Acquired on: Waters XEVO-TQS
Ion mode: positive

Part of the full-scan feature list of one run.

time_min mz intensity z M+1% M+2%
0.15 832.754 3.0e7 - - -
0.15 833.714 2.6e7 - - -
0.19 832.626 2.7e7 - - -
0.27 716.006 2.8e7 - - -
0.27 535.693 2.6e7 - - -
0.32 609.433 3.3e7 - - -
0.36 612.377 2.6e7 - - -
0.38 240.138 2.9e7 - - -
0.40 833.074 2.7e7 - - -
0.42 408.693 2.8e7 - - -
0.46 716.006 2.9e7 - - -
0.53 831.602 2.8e7 - - -
0.53 240.010 2.8e7 - - -
0.55 712.550 2.7e7 - - -
0.59 832.690 2.7e7 - - -
0.61 515.850 2.8e7 - - -
0.63 833.074 2.6e7 - - -
0.65 536.077 2.8e7 - - -
0.65 686.435 2.8e7 - - -
0.65 737.257 2.7e7 - - -
0.72 832.434 2.7e7 - - -
0.72 694.692 2.7e7 - - -
0.74 515.850 2.9e7 - - -
0.78 694.628 3.0e7 - - -
0.80 832.690 2.9e7 - - -
0.82 734.312 3.4e7 - - -
0.82 832.946 3.0e7 - - -
0.82 832.562 2.9e7 - - -
0.89 833.010 3.0e7 - - -
0.91 715.558 3.4e7 - - -
0.91 612.377 2.7e7 - - -
0.93 536.077 2.7e7 - - -
0.97 303.644 5.0e7 - - -
0.97 832.498 2.6e7 - - -
1.01 831.602 2.8e7 - - -
1.03 536.205 2.6e7 - - -
1.05 409.461 3.0e7 - - -
1.09 716.006 2.9e7 - - -
1.09 515.850 2.7e7 - - -
1.14 609.433 3.1e7 - - -
1.16 240.010 3.0e7 - - -
1.16 694.628 2.9e7 - - -
1.20 833.074 3.1e7 - - -
1.20 715.878 3.1e7 - - -
1.22 240.202 3.0e7 - - -
1.22 536.077 3.0e7 - - -
1.22 715.942 2.8e7 - - -
1.24 240.330 2.9e7 - - -
1.28 362.666 2.8e7 - - -
1.35 832.562 3.3e7 - - -
1.35 832.498 3.1e7 - - -
1.37 833.010 3.0e7 - - -
1.39 736.617 2.9e7 - - -
1.41 832.946 2.9e7 - - -
1.43 686.435 3.0e7 - - -
1.49 832.306 3.0e7 - - -
1.49 715.750 3.0e7 - - -
1.49 832.370 2.8e7 - - -
1.56 831.602 2.9e7 - - -
1.56 535.821 2.7e7 - - -
1.58 694.628 2.9e7 - - -
1.60 240.266 2.8e7 - - -
1.62 240.202 2.7e7 - - -
1.64 535.885 2.9e7 - - -
1.68 832.434 2.6e7 - - -
1.69 536.141 2.9e7 - - -
1.71 240.074 2.8e7 - - -
1.73 734.312 3.7e7 - - -
1.73 240.330 2.9e7 - - -
1.73 716.006 2.9e7 - - -
1.81 714.406 3.4e7 - - -
1.81 832.882 2.9e7 - - -
1.81 715.942 2.8e7 - - -
1.85 760.299 2.9e7 - - -
1.85 408.693 2.6e7 - - -
1.87 694.692 2.9e7 - - -
1.90 609.433 3.0e7 - - -
1.92 362.666 3.3e7 - - -
1.92 535.821 2.8e7 - - -
1.96 515.850 2.9e7 - - -
1.98 686.435 2.7e7 - - -
2.00 737.257 2.6e7 - - -
2.02 686.499 2.5e7 - - -
2.06 715.814 3.0e7 - - -
2.06 240.330 2.7e7 - - -
2.08 715.942 2.8e7 - - -
2.15 240.074 2.7e7 - - -
2.17 715.686 3.1e7 - - -
2.19 240.266 2.8e7 - - -
2.23 832.306 2.7e7 - - -
2.30 832.498 2.7e7 - - -
2.30 736.617 2.6e7 - - -
2.34 536.141 3.0e7 - - -
2.36 240.202 3.3e7 - - -
2.38 694.628 3.1e7 - - -
2.38 536.077 2.8e7 - - -
2.40 694.692 2.7e7 - - -
2.40 737.257 2.6e7 - - -
2.42 716.070 2.8e7 - - -
2.42 240.010 2.8e7 - - -
2.49 715.942 3.2e7 - - -
2.49 487.685 3.1e7 - - -
2.49 832.690 3.0e7 - - -
2.51 712.550 2.7e7 - - -
2.55 832.754 3.0e7 - - -
2.57 362.666 3.0e7 - - -
2.70 240.202 3.0e7 - - -
2.70 833.074 2.9e7 - - -
2.70 536.141 2.7e7 - - -
2.72 240.138 2.8e7 - - -
2.76 303.644 5.3e7 - - -
2.76 609.433 2.8e7 - - -
2.80 240.074 2.6e7 - - -
2.82 832.882 2.7e7 - - -
2.86 408.693 3.0e7 - - -
2.86 734.376 3.0e7 - - -
2.87 831.602 2.9e7 - - -
2.87 694.692 2.5e7 - - -
2.93 716.006 2.6e7 - - -
2.95 609.433 3.3e7 - - -
2.97 715.942 2.9e7 - - -
2.97 716.070 2.8e7 - - -
2.99 832.498 2.9e7 - - -
3.01 715.878 2.9e7 - - -
3.01 240.138 2.9e7 - - -
3.03 536.141 2.8e7 - - -
3.12 734.312 2.8e7 - - -
3.14 832.562 2.9e7 - - -
3.14 832.498 2.9e7 - - -
3.14 686.499 2.7e7 - - -
3.18 694.756 2.8e7 - - -
3.18 832.434 2.6e7 - - -
3.26 515.850 2.8e7 - - -
3.26 686.435 2.8e7 - - -
3.26 240.010 2.6e7 - - -
3.27 832.242 3.0e7 - - -
3.27 737.257 2.7e7 - - -
3.29 362.666 2.9e7 - - -
3.35 833.138 2.8e7 - - -
3.39 715.686 2.9e7 - - -
3.39 760.299 2.6e7 - - -
3.41 535.757 2.6e7 - - -
3.43 240.266 3.0e7 - - -
3.43 716.006 2.9e7 - - -
3.43 240.330 2.7e7 - - -
3.45 535.885 2.7e7 - - -
3.47 734.312 3.4e7 - - -
3.50 536.141 2.7e7 - - -
3.54 609.433 3.1e7 - - -
3.54 712.550 2.6e7 - - -
3.56 686.435 2.7e7 - - -
3.64 536.077 2.7e7 - - -
3.64 535.821 2.7e7 - - -
3.66 736.617 2.8e7 - - -
3.66 832.434 2.7e7 - - -
3.67 832.626 2.8e7 - - -
3.67 694.628 2.7e7 - - -
3.69 408.693 2.9e7 - - -
3.73 692.323 3.4e7 - - -
3.75 715.750 3.1e7 - - -
3.77 715.942 3.0e7 - - -
3.81 737.193 3.2e7 - - -
3.81 832.498 3.0e7 - - -
3.81 694.820 2.7e7 - - -
3.86 833.074 2.7e7 - - -
3.92 240.330 3.3e7 - - -
3.92 240.202 3.1e7 - - -
3.92 715.878 2.9e7 - - -
3.92 535.821 2.8e7 - - -
3.92 686.435 2.7e7 - - -
3.94 240.266 2.7e7 - - -
3.96 240.074 2.7e7 - - -
3.98 408.693 2.8e7 - - -
4.02 535.949 3.0e7 - - -
4.02 612.313 3.0e7 - - -
4.02 536.077 2.7e7 - - -
4.04 737.257 2.8e7 - - -
4.07 831.602 2.9e7 - - -
4.07 832.434 2.8e7 - - -
4.09 694.628 2.9e7 - - -
4.09 459.775 2.9e7 - - -
4.09 716.006 2.8e7 - - -
4.11 240.138 3.0e7 - - -
4.13 694.692 2.9e7 - - -
4.13 832.690 2.8e7 - - -
4.13 737.193 2.8e7 - - -
4.13 832.626 2.7e7 - - -
4.15 535.885 3.0e7 - - -
4.15 240.074 2.8e7 - - -
4.15 240.010 2.7e7 - - -
4.17 734.376 2.6e7 - - -
4.19 832.882 2.9e7 - - -
4.25 832.498 2.9e7 - - -
4.25 609.433 2.9e7 - - -
4.28 832.242 3.0e7 - - -
4.30 715.750 2.9e7 - - -
4.32 832.306 2.8e7 - - -
4.32 833.074 2.6e7 - - -
4.36 408.693 2.9e7 - - -
4.36 459.775 2.7e7 - - -
4.42 832.562 2.9e7 - - -
4.44 536.013 2.9e7 - - -
4.44 833.138 2.5e7 - - -
4.46 536.077 3.0e7 - - -
4.47 715.814 3.5e7 - - -
4.49 240.266 3.0e7 - - -
4.49 686.435 2.7e7 - - -
4.49 736.617 2.7e7 - - -
4.53 760.299 2.7e7 - - -
4.63 487.685 3.1e7 - - -
4.66 715.942 2.9e7 - - -
4.68 694.628 3.0e7 - - -
4.70 694.756 2.7e7 - - -
4.72 240.330 2.9e7 - - -
4.72 240.202 2.8e7 - - -
4.74 535.693 2.7e7 - - -
4.74 716.006 2.6e7 - - -
4.76 362.666 3.0e7 - - -
4.78 609.433 3.2e7 - - -
4.78 715.686 3.1e7 - - -
4.78 536.141 2.9e7 - - -
4.82 686.435 2.6e7 - - -
4.84 240.138 3.0e7 - - -
4.87 737.193 3.1e7 - - -
4.89 240.266 2.9e7 - - -
4.91 515.850 2.7e7 - - -
4.93 535.885 2.7e7 - - -
4.93 694.820 2.6e7 - - -
4.95 832.306 2.5e7 - - -
4.99 833.906 2.8e7 - - -
5.01 832.818 3.3e7 - - -
5.01 760.299 2.6e7 - - -
5.05 459.775 2.8e7 - - -
5.12 535.821 2.7e7 - - -
5.14 832.626 2.8e7 - - -
5.18 240.138 2.7e7 - - -
5.18 737.257 2.7e7 - - -
5.22 715.750 3.1e7 - - -
5.22 694.692 2.9e7 - - -
5.27 736.680 2.8e7 - - -
5.39 408.693 2.7e7 - - -
5.43 536.077 3.0e7 - - -
5.45 832.946 3.2e7 - - -
5.45 240.074 3.0e7 - - -
5.45 535.885 2.7e7 - - -
5.46 832.562 2.7e7 - - -
5.48 535.949 2.9e7 - - -
5.48 832.306 2.8e7 - - -
5.48 536.205 2.6e7 - - -
5.48 833.778 2.6e7 - - -
5.50 536.141 3.0e7 - - -
5.52 694.628 3.0e7 - - -
5.54 712.550 2.8e7 - - -
5.58 409.461 3.4e7 - - -
5.60 240.394 2.7e7 - - -
5.64 832.882 3.2e7 - - -
5.65 832.562 3.0e7 - - -
5.65 734.376 2.6e7 - - -
5.67 715.750 3.0e7 - - -
5.71 737.193 3.1e7 - - -
5.71 515.850 2.7e7 - - -
5.73 832.370 2.8e7 - - -
5.75 832.498 2.8e7 - - -
5.77 715.942 3.0e7 - - -
5.84 716.006 2.7e7 - - -
5.86 694.692 2.9e7 - - -
5.86 408.693 2.7e7 - - -
5.90 736.617 3.0e7 - - -
5.94 240.266 3.2e7 - - -
5.94 240.202 3.1e7 - - -
6.00 362.666 2.7e7 - - -
6.02 609.433 3.2e7 - - -
6.02 408.693 2.7e7 - - -
6.04 736.680 3.0e7 - - -
6.05 833.010 3.0e7 - - -
6.05 535.757 2.7e7 - - -
6.09 536.077 3.0e7 - - -
6.09 716.070 2.7e7 - - -
6.13 832.626 2.9e7 - - -
6.13 694.820 2.6e7 - - -
6.15 240.330 3.2e7 - - -
6.15 240.074 2.9e7 - - -
6.15 832.882 2.8e7 - - -
6.17 536.141 3.1e7 - - -
6.17 716.006 2.6e7 - - -
6.19 240.138 2.9e7 - - -
6.21 832.434 2.7e7 - - -
6.23 692.323 3.7e7 - - -
6.23 694.628 2.7e7 - - -
6.24 832.818 2.9e7 - - -
6.26 832.690 2.8e7 - - -
6.28 832.498 2.7e7 - - -
6.32 515.850 2.9e7 - - -
6.36 535.885 2.9e7 - - -
6.36 535.821 2.8e7 - - -
6.38 832.562 2.8e7 - - -
6.42 734.312 3.3e7 - - -
6.42 362.666 3.1e7 - - -
6.42 737.257 2.7e7 - - -
6.45 833.074 3.0e7 - - -
6.45 686.435 2.9e7 - - -
6.49 831.602 2.9e7 - - -
6.49 240.138 2.9e7 - - -
6.49 736.617 2.7e7 - - -
6.53 737.193 2.9e7 - - -
6.53 240.010 2.8e7 - - -
6.57 737.257 2.7e7 - - -
6.57 459.775 2.7e7 - - -
6.59 240.202 2.9e7 - - -
6.59 712.550 2.5e7 - - -
6.61 240.074 2.8e7 - - -
6.61 535.821 2.7e7 - - -
6.63 715.686 3.0e7 - - -
6.64 832.946 3.0e7 - - -
6.72 694.628 3.1e7 - - -
6.72 715.942 2.9e7 - - -
6.74 832.242 2.9e7 - - -
6.76 715.878 3.1e7 - - -
6.83 536.077 3.1e7 - - -
6.87 832.818 2.9e7 - - -
6.89 694.692 2.7e7 - - -
6.91 694.820 2.8e7 - - -
6.93 832.690 2.9e7 - - -
6.93 515.850 2.7e7 - - -
6.93 832.306 2.5e7 - - -
6.95 240.138 3.2e7 - - -
6.95 240.074 2.8e7 - - -
6.95 715.878 2.6e7 - - -
6.95 736.617 2.5e7 - - -
6.99 686.435 2.8e7 - - -
7.06 760.299 2.6e7 - - -
7.08 832.626 2.9e7 - - -
7.10 535.821 2.7e7 - - -
7.12 240.266 2.9e7 - - -
7.12 240.330 2.9e7 - - -
7.12 408.693 2.6e7 - - -
7.12 686.499 2.6e7 - - -
7.14 736.617 2.8e7 - - -
7.14 737.257 2.7e7 - - -
7.22 240.138 2.9e7 - - -
7.22 716.070 2.8e7 - - -
7.25 832.498 2.7e7 - - -
7.25 515.850 2.7e7 - - -
7.27 832.562 2.9e7 - - -
7.33 832.434 2.6e7 - - -
7.33 833.970 2.6e7 - - -
7.35 832.242 3.0e7 - - -
7.37 535.757 2.9e7 - - -
7.37 832.306 2.7e7 - - -
7.39 362.666 3.1e7 - - -
7.39 240.074 2.7e7 - - -
7.39 712.550 2.7e7 - - -
7.41 716.006 2.9e7 - - -
7.41 240.330 2.8e7 - - -
7.44 734.312 3.2e7 - - -
7.44 737.193 2.9e7 - - -
7.44 737.257 2.7e7 - - -
7.44 734.376 2.6e7 - - -
7.46 832.818 2.9e7 - - -
7.46 240.394 2.8e7 - - -
7.46 832.498 2.7e7 - - -
7.48 240.266 3.3e7 - - -
7.48 535.885 3.1e7 - - -
7.50 832.754 3.0e7 - - -
7.50 832.434 2.6e7 - - -
7.52 736.680 3.4e7 - - -
7.52 536.141 2.8e7 - - -
7.54 694.628 2.8e7 - - -
7.60 536.077 2.8e7 - - -
7.60 240.010 2.6e7 - - -
7.62 832.690 3.0e7 - - -
7.62 712.550 2.7e7 - - -
7.67 612.313 3.0e7 - - -
7.67 716.070 2.6e7 - - -
7.69 737.193 3.0e7 - - -
7.69 535.757 2.7e7 - - -
7.71 760.299 2.6e7 - - -
7.73 240.138 2.9e7 - - -
7.82 240.074 2.7e7 - - -
7.82 536.141 2.7e7 - - -
7.82 833.138 2.6e7 - - -
7.84 694.692 2.7e7 - - -
7.86 715.942 2.9e7 - - -
7.86 240.330 2.9e7 - - -
7.88 832.626 2.6e7 - - -
7.88 535.821 2.6e7 - - -
7.90 716.006 2.8e7 - - -
7.92 832.690 3.0e7 - - -
7.94 715.622 3.4e7 - - -
7.96 760.235 3.1e7 - - -
7.98 240.138 3.0e7 - - -
8.02 609.433 3.0e7 - - -
8.02 831.602 3.0e7 - - -
8.03 240.394 2.7e7 - - -
8.05 240.266 2.8e7 - - -
8.15 536.141 2.9e7 - - -
8.19 833.074 2.7e7 - - -
8.22 715.942 3.2e7 - - -
8.22 536.205 2.7e7 - - -
8.24 736.680 3.2e7 - - -
